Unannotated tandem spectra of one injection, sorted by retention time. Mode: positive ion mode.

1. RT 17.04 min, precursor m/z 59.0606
(50.6991, 3)
(54.9594, 3)
(59.0606, 100)

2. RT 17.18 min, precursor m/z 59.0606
(50.9459, 3)
(59.0606, 100)

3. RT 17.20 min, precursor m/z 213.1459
(53.9495, 5)
(88.0758, 8)
(121.9566, 11)
(174.0105, 5)
(213.1456, 100)

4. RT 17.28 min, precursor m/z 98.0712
(54.0349, 4)
(56.0500, 8)
(57.0452, 22)
(70.0653, 14)
(71.0607, 9)
(72.9373, 7)
(72.9425, 6)
(81.0449, 15)
(98.0715, 100)

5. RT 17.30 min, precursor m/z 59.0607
(53.4029, 2)
(59.0606, 100)

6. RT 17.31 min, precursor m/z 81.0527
(53.9978, 1)
(54.0342, 81)
(69.9500, 1)
(79.0544, 5)
(81.0528, 100)

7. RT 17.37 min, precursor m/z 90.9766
(52.0557, 13)
(57.9351, 68)
(59.9305, 41)
(60.9915, 14)
(65.0388, 47)
(79.8938, 14)
(88.0041, 100)
(89.0019, 66)

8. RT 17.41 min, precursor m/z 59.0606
(51.1885, 2)
(51.4667, 2)
(53.5919, 2)
(59.0606, 100)

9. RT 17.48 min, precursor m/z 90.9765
(57.9351, 50)
(59.9304, 12)
(65.0389, 21)
(88.0040, 100)
(89.0020, 49)

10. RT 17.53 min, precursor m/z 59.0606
(54.4882, 3)
(55.6101, 3)
(56.0534, 3)
(59.0606, 100)

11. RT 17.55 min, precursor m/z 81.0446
(53.0388, 3)
(53.9978, 2)
(54.0341, 100)
(79.0542, 7)
(81.0448, 48)

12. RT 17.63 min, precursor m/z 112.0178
(59.9304, 2)
(70.0651, 2)
(71.0605, 2)
(79.9964, 3)
(88.0042, 7)
(89.0019, 80)
(91.0076, 1)
(97.0095, 7)
(98.0072, 100)
(106.0152, 2)
(107.0122, 12)
(110.0252, 4)

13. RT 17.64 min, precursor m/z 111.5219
(57.9350, 4)
(70.0652, 16)
(71.0603, 5)
(78.9989, 4)
(79.9966, 5)
(84.0807, 3)
(88.0042, 88)
(89.0019, 70)
(95.0605, 4)
(97.0095, 100)
(98.0072, 76)
(106.0148, 16)
(107.0125, 11)
(109.0277, 6)

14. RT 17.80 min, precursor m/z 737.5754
(81.9469, 2)
(81.9521, 5)
(86.0963, 2)
(184.0733, 54)
(213.8626, 1)
(335.2197, 2)
(346.3308, 1)
(353.2298, 5)
(422.1673, 1)
(554.4688, 12)
(626.0269, 1)
(650.9791, 2)
(701.5515, 8)
(737.5699, 100)

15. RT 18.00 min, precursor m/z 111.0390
(57.9351, 3)
(88.0042, 54)
(97.0095, 100)
(106.0147, 16)
(109.0280, 5)

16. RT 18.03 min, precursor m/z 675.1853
(92.0791, 2)
(142.9386, 31)
(164.9204, 2)
(171.9242, 2)
(184.0741, 2)
(439.1525, 7)
(495.1620, 2)
(555.2352, 100)
(652.8748, 3)
(675.1857, 12)

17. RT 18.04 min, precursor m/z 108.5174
(67.0543, 2)
(67.9350, 11)
(68.9428, 1)
(70.9418, 3)
(77.0008, 5)
(85.0068, 21)
(86.0063, 100)
(88.9521, 3)
(92.0064, 1)
(94.0121, 4)
(95.0116, 22)
(106.0303, 1)
(106.9631, 2)

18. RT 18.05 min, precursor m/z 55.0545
(51.0233, 2)
(53.0025, 18)
(53.0389, 37)
(55.0545, 100)

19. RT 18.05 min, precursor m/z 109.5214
(72.9370, 4)
(77.9985, 3)
(86.0063, 3)
(87.0040, 100)
(90.9476, 2)
(96.0092, 28)
(105.0146, 1)

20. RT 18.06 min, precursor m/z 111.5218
(55.9347, 3)
(57.9350, 4)
(70.9419, 37)
(70.9579, 25)
(88.0041, 61)
(88.9523, 13)
(88.9682, 10)
(89.0018, 49)
(97.0095, 100)
(98.0071, 77)
(106.0148, 16)
(106.9630, 3)
(107.0126, 11)
(109.0277, 3)

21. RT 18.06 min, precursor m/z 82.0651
(53.0025, 4)
(55.0181, 1)
(55.0374, 2)
(56.9651, 100)
(58.9981, 3)
(71.0292, 17)
(74.9753, 1)
(77.0084, 3)
(80.0344, 10)
(80.0576, 2)
(82.0652, 5)

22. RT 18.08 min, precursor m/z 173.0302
(90.9031, 7)
(99.0032, 5)
(100.0243, 2)
(100.1117, 4)
(122.0192, 35)
(125.9611, 2)
(128.9511, 3)
(131.9298, 11)
(132.0036, 16)
(146.9612, 3)
(148.9767, 5)
(149.9404, 33)
(149.9800, 6)
(150.0141, 100)

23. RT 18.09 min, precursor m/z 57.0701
(53.0026, 100)

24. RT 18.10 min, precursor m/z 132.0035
(72.9371, 100)
(88.0042, 48)
(89.0019, 29)
(90.9032, 37)
(90.9476, 73)
(97.0095, 67)
(98.0072, 36)
(99.0032, 44)
(106.0147, 7)
(108.9582, 20)
(113.9636, 65)
(115.9641, 12)
(117.9594, 8)
(122.0192, 92)

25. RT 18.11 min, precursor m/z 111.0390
(57.9350, 2)
(78.9985, 3)
(86.0184, 1)
(87.0040, 17)
(88.0041, 69)
(96.0094, 5)
(97.0095, 100)
(102.9562, 1)
(106.0147, 13)
(109.0276, 4)

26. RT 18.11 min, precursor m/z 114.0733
(71.0292, 1)
(72.9372, 100)
(73.0469, 1)
(90.9477, 37)
(91.0574, 3)
(108.9583, 5)

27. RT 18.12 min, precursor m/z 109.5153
(72.9370, 3)
(77.9986, 5)
(86.0063, 4)
(87.0040, 100)
(90.9475, 3)
(96.0092, 15)

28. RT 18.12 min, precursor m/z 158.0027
(74.9375, 4)
(75.9353, 4)
(78.9972, 3)
(92.9483, 3)
(97.0076, 23)
(106.9919, 30)
(111.9682, 4)
(112.1120, 5)
(115.9641, 12)
(116.9604, 7)
(116.9676, 5)
(125.0025, 100)
(133.9742, 4)
(134.9712, 11)

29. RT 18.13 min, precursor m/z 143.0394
(56.9425, 7)
(72.9371, 14)
(73.9376, 9)
(79.0178, 12)
(88.0231, 11)
(90.9476, 10)
(97.0076, 22)
(113.9637, 8)
(114.9658, 21)
(118.9673, 19)
(119.9678, 17)
(120.0235, 100)
(131.9743, 6)
(132.9764, 12)

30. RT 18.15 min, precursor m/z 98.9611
(56.9424, 6)
(56.9651, 8)
(57.9351, 19)
(72.9371, 24)
(87.0040, 100)
(88.0043, 14)
(90.9479, 14)
(96.0094, 34)
(97.0092, 37)

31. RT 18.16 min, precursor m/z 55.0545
(51.0234, 3)
(53.0026, 18)
(53.0389, 41)
(55.0546, 100)

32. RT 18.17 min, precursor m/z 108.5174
(51.9403, 2)
(67.0544, 6)
(67.9350, 16)
(68.9428, 2)
(70.9419, 3)
(77.0007, 4)
(81.0333, 1)
(81.0698, 3)
(85.0068, 17)
(86.0063, 100)
(88.9524, 3)
(94.0122, 7)
(95.0116, 24)
(106.9626, 2)

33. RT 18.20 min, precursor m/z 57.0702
(53.0026, 100)

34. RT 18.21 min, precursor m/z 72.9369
(53.0389, 3)
(55.0546, 100)
(55.9346, 1)
(56.0530, 1)
(58.0416, 2)
(61.0107, 1)
(71.0294, 1)
(72.9371, 12)

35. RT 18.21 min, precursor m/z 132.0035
(72.9371, 100)
(86.0965, 5)
(88.0041, 12)
(89.0018, 7)
(90.9032, 19)
(90.9476, 63)
(97.0093, 15)
(98.0071, 7)
(99.0032, 20)
(108.9137, 3)
(108.9582, 16)
(113.9637, 59)
(115.9639, 3)
(122.0192, 41)

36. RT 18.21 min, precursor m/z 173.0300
(90.9032, 21)
(99.0032, 6)
(108.9133, 5)
(113.9636, 5)
(122.0192, 33)
(125.9607, 4)
(130.9665, 3)
(131.9297, 35)
(132.0034, 12)
(148.9771, 8)
(149.9404, 100)
(149.9799, 9)
(150.0141, 97)
(167.9510, 9)

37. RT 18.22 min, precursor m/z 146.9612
(55.9347, 4)
(64.9275, 4)
(88.9684, 3)
(97.0076, 3)
(105.9543, 2)
(122.0192, 4)
(123.9644, 29)
(124.0149, 100)
(128.9507, 17)
(142.0255, 16)
(146.9613, 15)

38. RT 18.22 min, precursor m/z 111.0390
(56.9651, 1)
(57.9351, 3)
(69.9340, 1)
(72.9372, 2)
(77.0124, 1)
(78.9986, 4)
(83.0490, 1)
(87.0040, 19)
(88.0042, 83)
(90.9475, 1)
(96.0093, 3)
(97.0095, 100)
(106.0148, 10)
(109.0277, 6)

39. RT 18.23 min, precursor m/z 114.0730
(71.0292, 1)
(72.9371, 100)
(73.0468, 1)
(90.9476, 36)
(91.0573, 2)
(108.9582, 5)

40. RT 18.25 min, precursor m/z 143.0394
(56.9426, 5)
(72.9370, 9)
(73.9375, 6)
(79.0178, 4)
(88.0229, 6)
(90.9476, 8)
(97.0076, 19)
(102.0124, 6)
(113.9639, 7)
(114.9662, 13)
(118.9673, 11)
(119.9679, 11)
(120.0236, 100)
(132.9760, 8)

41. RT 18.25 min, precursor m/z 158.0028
(74.9376, 5)
(78.9969, 2)
(97.0075, 22)
(106.9919, 28)
(111.9681, 6)
(112.1121, 4)
(115.9645, 8)
(116.9607, 9)
(116.9683, 4)
(125.0025, 100)
(129.9789, 4)
(133.9741, 4)
(134.9714, 8)
(148.0182, 2)

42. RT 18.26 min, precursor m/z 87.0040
(55.9347, 10)
(58.9698, 3)
(59.0494, 3)
(68.9428, 4)
(69.0339, 4)
(69.0700, 20)
(70.0655, 3)
(72.9371, 100)
(85.0069, 7)
(87.0040, 47)

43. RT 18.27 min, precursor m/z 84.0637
(56.0499, 100)

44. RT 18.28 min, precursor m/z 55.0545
(53.0025, 18)
(53.0389, 36)
(55.0545, 100)

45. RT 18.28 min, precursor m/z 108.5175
(53.0389, 2)
(67.0543, 10)
(67.9349, 21)
(70.9418, 3)
(77.0008, 4)
(81.0333, 3)
(81.0446, 5)
(81.0698, 5)
(85.0067, 16)
(86.0063, 100)
(88.9523, 3)
(94.0121, 6)
(95.0116, 28)
(106.9629, 2)

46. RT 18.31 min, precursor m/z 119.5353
(52.0310, 7)
(59.9304, 25)
(77.9333, 10)
(78.9305, 88)
(78.9970, 11)
(91.0542, 88)
(96.9413, 66)
(97.0076, 100)
(114.9520, 18)
(114.9709, 12)

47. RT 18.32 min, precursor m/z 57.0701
(53.0026, 100)

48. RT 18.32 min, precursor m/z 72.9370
(53.0389, 4)
(55.0545, 100)
(55.9347, 2)
(58.0415, 2)
(61.0108, 1)
(68.5264, 2)
(71.0293, 2)
(72.9372, 12)

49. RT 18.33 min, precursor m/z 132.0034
(62.9292, 2)
(72.9371, 100)
(86.0964, 5)
(88.0042, 6)
(89.0020, 2)
(90.9032, 15)
(90.9476, 65)
(97.0092, 8)
(98.0073, 4)
(99.0032, 17)
(108.9139, 2)
(108.9582, 17)
(113.9636, 63)
(122.0192, 35)

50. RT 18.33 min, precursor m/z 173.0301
(90.9032, 18)
(99.0034, 7)
(108.9137, 3)
(113.9638, 5)
(122.0192, 33)
(130.9662, 2)
(131.9298, 34)
(131.9750, 3)
(132.0035, 16)
(148.9769, 9)
(149.9404, 97)
(149.9786, 12)
(150.0141, 100)
(167.9514, 8)

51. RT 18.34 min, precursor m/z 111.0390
(55.0546, 2)
(57.9351, 2)
(69.0699, 2)
(69.9341, 2)
(72.9372, 2)
(77.0127, 2)
(78.9987, 2)
(83.0491, 2)
(87.0040, 15)
(88.0042, 78)
(96.0094, 4)
(97.0095, 100)
(106.0148, 12)
(109.0278, 6)

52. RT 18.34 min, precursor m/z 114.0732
(72.9371, 100)
(73.0467, 1)
(90.9476, 38)
(91.0573, 3)
(108.9583, 5)

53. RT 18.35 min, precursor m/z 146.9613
(55.9347, 6)
(64.9274, 5)
(70.9577, 2)
(88.9683, 5)
(97.0077, 3)
(105.9542, 2)
(119.0855, 1)
(122.0191, 4)
(123.9644, 34)
(124.0149, 100)
(128.9507, 25)
(142.0256, 17)
(146.9614, 25)

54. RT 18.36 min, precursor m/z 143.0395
(56.9425, 4)
(72.9370, 8)
(73.9375, 5)
(78.9971, 4)
(90.9475, 5)
(91.9481, 4)
(97.0076, 22)
(102.0131, 4)
(113.9639, 5)
(114.9653, 10)
(118.9671, 5)
(119.9681, 5)
(120.0236, 100)
(132.9768, 6)

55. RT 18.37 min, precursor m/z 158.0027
(75.9353, 2)
(78.9970, 3)
(97.0075, 22)
(106.9919, 30)
(111.9684, 10)
(112.1119, 4)
(115.9642, 7)
(116.9617, 6)
(116.9681, 4)
(125.0025, 100)
(129.9788, 4)
(133.9746, 5)
(134.9709, 6)
(148.0183, 3)

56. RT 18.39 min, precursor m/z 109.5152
(67.0544, 1)
(67.9350, 1)
(68.9428, 1)
(72.9370, 3)
(77.9986, 5)
(86.0063, 4)
(87.0040, 100)
(90.9475, 3)
(94.0118, 1)
(96.0092, 22)
(105.0034, 1)

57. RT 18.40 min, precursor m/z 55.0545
(51.0233, 2)
(53.0026, 16)
(53.0389, 38)
(55.0546, 100)

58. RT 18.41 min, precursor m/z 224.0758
(116.9659, 29)
(139.9828, 28)
(141.9587, 8)
(142.9819, 24)
(155.9745, 18)
(156.9972, 83)
(159.0126, 19)
(159.9698, 11)
(177.9563, 25)
(185.0283, 10)
(197.0292, 21)
(199.0443, 100)
(200.9721, 55)
(201.0599, 44)

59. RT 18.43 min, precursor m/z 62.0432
(50.4276, 3)
(59.5214, 10)
(62.0432, 100)

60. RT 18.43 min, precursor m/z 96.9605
(55.0181, 2)
(55.0545, 2)
(55.9347, 100)
(56.0500, 3)
(63.0619, 1)
(69.0336, 6)
(70.9420, 2)
(79.0541, 2)
(85.0068, 7)
(86.0063, 16)
(95.0117, 4)

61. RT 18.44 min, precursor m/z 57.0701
(53.0026, 100)

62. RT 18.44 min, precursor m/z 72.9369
(53.0390, 4)
(55.0545, 100)
(55.9347, 2)
(58.0417, 1)
(61.0106, 1)
(72.9371, 12)

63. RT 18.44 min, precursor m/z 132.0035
(72.9371, 100)
(86.0963, 5)
(88.0042, 2)
(90.9032, 11)
(90.9476, 69)
(97.0087, 4)
(98.0073, 3)
(99.0033, 12)
(108.9138, 1)
(108.9582, 19)
(113.9636, 64)
(122.0192, 25)
(125.9609, 1)
(126.9615, 1)

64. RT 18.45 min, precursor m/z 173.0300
(90.9031, 18)
(99.0033, 7)
(108.9139, 6)
(113.9639, 5)
(122.0191, 34)
(125.9614, 4)
(130.9663, 5)
(131.9298, 33)
(132.0034, 16)
(148.9770, 11)
(149.9404, 94)
(149.9785, 17)
(150.0142, 100)
(167.9511, 7)

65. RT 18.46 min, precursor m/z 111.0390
(55.0546, 3)
(56.9650, 2)
(57.9350, 3)
(69.9340, 3)
(72.9372, 2)
(77.0127, 2)
(78.9987, 3)
(83.0490, 2)
(87.0039, 15)
(88.0042, 85)
(96.0093, 3)
(97.0095, 100)
(106.0150, 12)
(109.0276, 5)

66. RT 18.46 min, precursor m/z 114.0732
(55.9346, 1)
(72.9371, 100)
(73.0468, 1)
(90.9476, 38)
(91.0573, 3)
(108.9582, 6)

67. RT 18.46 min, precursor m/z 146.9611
(55.9347, 8)
(64.9274, 4)
(70.9579, 2)
(88.9683, 6)
(97.0077, 3)
(105.9544, 3)
(106.9792, 2)
(122.0193, 4)
(123.9644, 33)
(124.0149, 100)
(128.9507, 35)
(142.0255, 14)
(146.9613, 30)

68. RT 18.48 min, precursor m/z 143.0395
(72.9372, 7)
(73.9374, 6)
(78.9969, 3)
(79.0179, 17)
(88.0231, 23)
(90.9478, 6)
(97.0076, 17)
(102.0130, 4)
(113.9636, 6)
(114.9655, 9)
(118.9673, 4)
(119.9681, 5)
(120.0235, 100)
(132.9764, 7)

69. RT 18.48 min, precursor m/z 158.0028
(70.9419, 3)
(75.9355, 3)
(78.9969, 4)
(97.0076, 30)
(106.9919, 30)
(111.9682, 10)
(112.1122, 3)
(115.9640, 6)
(116.9608, 4)
(116.9676, 5)
(125.0024, 100)
(129.9787, 6)
(134.9714, 8)
(158.0037, 3)

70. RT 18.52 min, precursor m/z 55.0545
(51.0234, 1)
(53.0025, 18)
(53.0389, 40)
(55.0545, 100)

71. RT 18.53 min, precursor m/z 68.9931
(50.2065, 22)
(50.6672, 24)
(52.1402, 24)
(53.0025, 100)
(55.9346, 32)

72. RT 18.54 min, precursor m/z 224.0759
(116.9659, 27)
(139.9825, 35)
(142.9816, 16)
(155.9745, 15)
(156.9971, 99)
(159.0132, 17)
(177.9565, 12)
(182.0281, 12)
(185.0286, 11)
(197.0285, 30)
(199.0445, 100)
(200.9716, 33)
(201.0594, 36)
(224.0758, 9)

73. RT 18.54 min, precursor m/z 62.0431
(50.2904, 3)
(53.9404, 3)
(54.3056, 3)
(58.9981, 3)
(59.5214, 9)
(62.0432, 100)

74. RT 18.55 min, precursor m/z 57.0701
(53.0025, 100)

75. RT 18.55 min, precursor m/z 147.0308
(55.9347, 8)
(64.9274, 5)
(70.9580, 3)
(88.9683, 7)
(97.0075, 3)
(105.9544, 3)
(106.9791, 2)
(122.0191, 4)
(123.9643, 35)
(124.0149, 100)
(128.9507, 48)
(128.9711, 2)
(142.0255, 17)
(147.0308, 6)

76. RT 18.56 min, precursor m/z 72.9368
(53.0389, 4)
(55.0545, 100)
(55.9347, 2)
(58.0414, 2)
(62.9898, 1)
(72.9371, 14)

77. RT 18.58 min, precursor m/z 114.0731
(72.9371, 100)
(73.0467, 1)
(90.9476, 40)
(91.0573, 3)
(108.9582, 6)

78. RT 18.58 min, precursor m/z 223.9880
(116.9662, 34)
(139.9819, 33)
(141.9591, 6)
(142.9818, 24)
(155.9747, 11)
(156.9971, 82)
(159.0134, 19)
(177.9564, 11)
(182.0294, 10)
(185.0291, 5)
(197.0283, 31)
(199.0444, 100)
(200.9727, 28)
(201.0602, 39)

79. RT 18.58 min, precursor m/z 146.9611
(55.9347, 10)
(64.9274, 5)
(70.9580, 3)
(88.9683, 8)
(90.9478, 2)
(97.0077, 3)
(105.9543, 4)
(122.0192, 5)
(123.9644, 38)
(124.0149, 100)
(128.9507, 54)
(128.9708, 2)
(142.0255, 18)
(146.9613, 45)

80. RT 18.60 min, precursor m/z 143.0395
(72.9371, 8)
(73.9375, 4)
(78.9970, 4)
(90.9476, 4)
(97.0076, 20)
(102.0129, 5)
(113.9635, 4)
(114.9646, 8)
(117.9659, 3)
(118.9672, 4)
(119.9508, 3)
(119.9679, 3)
(120.0236, 100)
(132.9759, 7)

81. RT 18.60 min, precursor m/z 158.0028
(78.9971, 3)
(88.9522, 2)
(93.9458, 2)
(95.0498, 2)
(97.0075, 24)
(106.9918, 25)
(111.9681, 8)
(112.1121, 3)
(115.9640, 5)
(116.9610, 3)
(125.0025, 100)
(129.9789, 5)
(133.9749, 3)
(134.9717, 4)

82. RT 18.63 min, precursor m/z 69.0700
(51.2144, 32)
(52.8043, 31)
(53.0026, 100)
(57.5498, 31)
(69.0700, 34)

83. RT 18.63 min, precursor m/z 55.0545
(51.0233, 2)
(53.0025, 17)
(53.0389, 37)
(55.0545, 100)

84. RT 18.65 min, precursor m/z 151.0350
(68.9427, 17)
(82.0136, 12)
(86.9926, 10)
(89.9397, 9)
(100.0241, 40)
(105.0033, 30)
(110.0085, 9)
(118.0346, 19)
(123.0142, 12)
(125.9607, 15)
(128.0192, 100)
(130.9664, 23)
(146.0300, 31)
(148.9766, 51)

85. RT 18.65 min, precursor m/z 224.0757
(116.9661, 32)
(139.9821, 39)
(142.9819, 14)
(155.9743, 9)
(156.9972, 81)
(159.0136, 18)
(177.9566, 6)
(182.0292, 12)
(185.0286, 12)
(197.0293, 28)
(199.0445, 100)
(200.9716, 17)
(201.0600, 45)
(224.0758, 12)

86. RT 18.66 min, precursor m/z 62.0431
(50.8457, 3)
(51.6656, 3)
(58.9981, 4)
(59.5214, 16)
(62.0432, 100)

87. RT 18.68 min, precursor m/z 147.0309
(55.9347, 14)
(64.9274, 4)
(70.9579, 3)
(88.9683, 13)
(90.9476, 3)
(97.0076, 4)
(105.9543, 3)
(122.0190, 4)
(123.9644, 36)
(124.0149, 100)
(128.9507, 66)
(128.9710, 3)
(142.0256, 14)
(147.0311, 5)

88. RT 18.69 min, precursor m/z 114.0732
(72.9371, 100)
(73.0468, 1)
(90.9476, 41)
(91.0573, 3)
(108.9583, 7)

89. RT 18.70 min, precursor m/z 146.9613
(55.9347, 14)
(64.9275, 5)
(70.9578, 5)
(88.9684, 9)
(90.9477, 2)
(97.0074, 3)
(105.9544, 3)
(106.9790, 2)
(122.0193, 6)
(123.9645, 40)
(124.0149, 100)
(128.9508, 69)
(142.0255, 18)
(146.9613, 57)

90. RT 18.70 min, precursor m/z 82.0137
(53.0026, 4)
(54.0422, 4)
(56.9651, 79)
(58.9981, 22)
(62.0241, 2)
(71.0291, 100)
(77.0083, 21)
(80.0343, 54)
(80.0576, 6)
(82.0137, 3)

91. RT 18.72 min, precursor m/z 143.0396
(72.9370, 8)
(73.9376, 5)
(78.9970, 4)
(79.0179, 14)
(88.0231, 20)
(90.9477, 6)
(97.0076, 19)
(113.9637, 4)
(114.9655, 8)
(117.9659, 6)
(118.9673, 5)
(119.9509, 4)
(120.0235, 100)
(132.9763, 8)

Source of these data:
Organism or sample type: Homo sapiens
Method: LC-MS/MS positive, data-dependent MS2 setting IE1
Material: stool
Extract: lyophilized
Treatment: omnivore diet
Dataset: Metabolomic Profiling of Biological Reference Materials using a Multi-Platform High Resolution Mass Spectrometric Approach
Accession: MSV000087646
